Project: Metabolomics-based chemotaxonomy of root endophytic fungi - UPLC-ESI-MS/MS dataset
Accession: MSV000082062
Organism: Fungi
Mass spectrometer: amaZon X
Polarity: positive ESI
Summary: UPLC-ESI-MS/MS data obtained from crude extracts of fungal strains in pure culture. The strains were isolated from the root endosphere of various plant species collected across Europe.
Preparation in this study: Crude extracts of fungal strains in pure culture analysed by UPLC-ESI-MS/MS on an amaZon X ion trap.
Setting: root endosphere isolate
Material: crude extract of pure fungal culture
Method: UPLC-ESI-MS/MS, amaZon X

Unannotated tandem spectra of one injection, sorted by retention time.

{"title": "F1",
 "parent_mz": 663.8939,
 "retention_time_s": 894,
 "MZ": [609.132, 608.295, 607.303, 553.216, 552.184, 551.211, 522.230, 496.038, 495.105, 288.959],
 "RelativeIntensity": [8, 20, 100, 15, 18, 90, 9, 22, 15, 8]}

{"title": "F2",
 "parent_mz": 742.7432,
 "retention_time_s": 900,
 "MZ": [676.271, 675.405, 669.334, 665.355, 664.388, 663.363, 608.270, 607.198, 553.174, 296.959],
 "RelativeIntensity": [2, 8, 3, 4, 38, 100, 3, 16, 3, 2]}

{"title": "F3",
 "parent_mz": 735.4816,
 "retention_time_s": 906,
 "MZ": [703.336, 666.491, 654.085, 652.210, 569.334, 480.307, 480.084, 456.119, 300.897, 241.022],
 "RelativeIntensity": [49, 50, 36, 34, 76, 100, 60, 41, 72, 91]}

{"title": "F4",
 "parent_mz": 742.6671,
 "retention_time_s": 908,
 "MZ": [725.522, 664.353, 663.328, 659.991, 608.244, 607.275, 477.835, 463.095, 375.241, 308.960],
 "RelativeIntensity": [8, 24, 100, 7, 19, 28, 7, 7, 6, 10]}

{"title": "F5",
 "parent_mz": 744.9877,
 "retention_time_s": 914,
 "MZ": [667.213, 665.462, 664.467, 664.181, 663.334, 589.241, 574.314, 488.281, 447.523, 402.085],
 "RelativeIntensity": [55, 54, 64, 100, 40, 38, 53, 40, 55, 48]}

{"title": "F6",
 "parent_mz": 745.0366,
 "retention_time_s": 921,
 "MZ": [665.393, 664.356, 661.394, 643.272, 625.522, 604.537, 603.429, 505.115, 489.116, 368.866],
 "RelativeIntensity": [100, 81, 42, 37, 26, 29, 23, 26, 24, 47]}

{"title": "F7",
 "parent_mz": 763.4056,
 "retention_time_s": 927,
 "MZ": [761.093, 760.426, 743.742, 682.300, 681.486, 548.224, 547.503, 547.207, 530.276, 529.219],
 "RelativeIntensity": [23, 24, 27, 100, 39, 55, 22, 52, 89, 71]}

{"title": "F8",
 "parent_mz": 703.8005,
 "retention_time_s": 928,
 "MZ": [602.304, 575.053, 569.284, 544.209, 505.022, 418.980, 390.991, 389.897, 280.866, 207.085],
 "RelativeIntensity": [87, 66, 100, 56, 84, 92, 72, 90, 73, 59]}

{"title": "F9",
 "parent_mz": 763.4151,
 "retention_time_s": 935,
 "MZ": [761.366, 745.522, 721.397, 695.587, 695.022, 683.307, 681.792, 637.367, 619.428, 505.282],
 "RelativeIntensity": [56, 45, 49, 56, 100, 41, 62, 38, 38, 34]}

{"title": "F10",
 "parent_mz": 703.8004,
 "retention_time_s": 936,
 "MZ": [685.397, 623.519, 622.620, 622.423, 622.116, 621.344, 603.397, 574.366, 425.209, 322.022],
 "RelativeIntensity": [21, 87, 12, 24, 16, 100, 13, 18, 18, 15]}

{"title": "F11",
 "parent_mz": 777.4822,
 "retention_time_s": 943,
 "MZ": [702.460, 696.209, 694.022, 660.460, 659.510, 615.336, 593.209, 582.365, 495.553, 420.053],
 "RelativeIntensity": [24, 28, 19, 17, 100, 20, 32, 17, 22, 27]}

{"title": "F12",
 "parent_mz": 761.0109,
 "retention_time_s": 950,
 "MZ": [683.372, 683.152, 682.378, 681.920, 681.343, 561.256, 413.104],
 "RelativeIntensity": [4, 11, 38, 6, 100, 6, 5]}

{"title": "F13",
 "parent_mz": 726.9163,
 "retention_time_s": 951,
 "MZ": [682.372, 681.351, 681.018, 680.673, 663.320, 644.096, 624.658, 612.741, 471.122, 413.033],
 "RelativeIntensity": [31, 100, 4, 6, 10, 4, 4, 4, 5, 7]}

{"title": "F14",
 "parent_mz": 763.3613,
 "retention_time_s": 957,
 "MZ": [745.241, 744.396, 731.209, 695.681, 683.253, 682.369, 681.490, 635.303, 562.121, 480.184],
 "RelativeIntensity": [4, 5, 3, 7, 41, 100, 15, 5, 8, 4]}

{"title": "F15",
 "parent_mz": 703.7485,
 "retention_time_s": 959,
 "MZ": [702.022, 686.402, 623.305, 620.053, 570.395, 569.346, 568.959, 418.903, 391.047, 315.834],
 "RelativeIntensity": [51, 38, 39, 30, 30, 100, 38, 33, 45, 61]}

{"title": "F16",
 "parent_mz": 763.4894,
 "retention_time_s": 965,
 "MZ": [679.115, 621.649, 547.865, 533.303, 505.116, 488.178, 483.178, 421.931, 390.960, 389.465],
 "RelativeIntensity": [47, 73, 46, 65, 65, 54, 49, 100, 67, 72]}

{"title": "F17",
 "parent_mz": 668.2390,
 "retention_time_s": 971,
 "MZ": [589.405, 588.305, 587.334, 586.346],
 "RelativeIntensity": [2, 19, 83, 100]}

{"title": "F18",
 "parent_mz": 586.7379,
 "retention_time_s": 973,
 "MZ": [532.171, 531.236, 530.218, 476.181, 475.119, 474.099],
 "RelativeIntensity": [7, 35, 100, 6, 24, 70]}

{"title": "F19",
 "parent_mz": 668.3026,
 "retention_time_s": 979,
 "MZ": [666.380, 601.116, 598.178, 588.339, 587.321, 586.350, 579.115, 554.432, 390.834, 336.928],
 "RelativeIntensity": [16, 13, 5, 56, 100, 42, 5, 8, 6, 18]}

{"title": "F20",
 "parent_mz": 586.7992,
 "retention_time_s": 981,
 "MZ": [532.305, 531.112, 530.220, 475.140, 474.187, 473.868, 418.084, 402.210, 360.928, 334.865],
 "RelativeIntensity": [23, 23, 100, 48, 56, 9, 9, 8, 13, 12]}

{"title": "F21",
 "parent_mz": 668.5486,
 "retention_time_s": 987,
 "MZ": [608.334, 589.272, 588.348, 586.431, 571.397, 547.491, 521.334, 455.306, 444.241, 434.965],
 "RelativeIntensity": [32, 27, 100, 66, 42, 39, 25, 27, 41, 21]}

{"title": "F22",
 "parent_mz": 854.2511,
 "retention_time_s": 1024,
 "MZ": [852.428, 727.397, 599.306, 598.380, 597.339, 573.322, 571.408, 569.175, 551.303, 315.116],
 "RelativeIntensity": [5, 6, 19, 29, 100, 23, 9, 6, 11, 5]}

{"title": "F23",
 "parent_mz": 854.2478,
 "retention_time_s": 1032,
 "MZ": [852.241, 836.272, 817.428, 770.272, 599.587, 598.346, 597.521, 597.312, 574.253, 573.293],
 "RelativeIntensity": [22, 19, 24, 18, 15, 67, 28, 100, 15, 31]}
